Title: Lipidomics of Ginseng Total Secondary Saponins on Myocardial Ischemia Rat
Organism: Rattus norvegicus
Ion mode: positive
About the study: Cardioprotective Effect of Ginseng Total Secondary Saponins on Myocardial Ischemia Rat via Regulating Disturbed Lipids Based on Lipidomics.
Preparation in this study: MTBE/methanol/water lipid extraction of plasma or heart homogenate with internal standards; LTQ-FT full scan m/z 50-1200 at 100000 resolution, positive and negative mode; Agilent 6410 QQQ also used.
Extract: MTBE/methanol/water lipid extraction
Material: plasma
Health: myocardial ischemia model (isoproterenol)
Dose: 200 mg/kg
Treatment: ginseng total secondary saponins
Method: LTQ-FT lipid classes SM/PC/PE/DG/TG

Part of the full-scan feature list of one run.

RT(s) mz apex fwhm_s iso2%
818 843.722 3.3e4 4 -
820 812.697 1.3e5 6 -
822 998.290 1.9e5 5 64
823 777.417 4.4e4 5 -
824 687.571 3.7e4 9 -
825 706.613 8.1e4 5 -
825 705.601 2.9e4 7 -
825 829.715 1.0e6 7 14
825 622.577 1.7e5 6 -
825 403.233 5.9e4 9 -
825 817.720 4.3e4 5 -
827 696.538 2.1e5 39 -
827 851.697 7.6e4 7 -
827 668.655 6.2e4 6 -
827 815.580 3.8e4 8 -
827 829.681 2.3e4 7 -
829 636.629 2.3e5 6 -
829 442.389 1.6e4 9 -
833 872.710 2.8e4 3 -
834 940.739 1.4e5 5 29
834 759.573 2.1e4 10 -
835 958.749 2.9e4 6 -
835 680.480 1.4e4 13 -
836 1016.771 5.6e4 4 -
838 966.755 3.8e5 6 16
838 848.271 4.9e4 5 -
839 632.634 3.1e4 6 -
840 843.731 1.3e5 6 -
841 650.644 7.9e5 6 9
841 812.655 2.3e5 5 15
841 672.626 8.1e4 6 -
843 997.726 3.2e4 5 -
844 992.771 5.1e5 7 27
844 993.725 1.6e4 5 -
845 916.739 8.4e4 8 -
846 758.221 6.7e5 6 34
847 934.750 7.1e4 6 -
847 759.573 2.7e4 15 -
848 809.232 2.3e5 6 39
848 1073.310 1.0e5 5 55
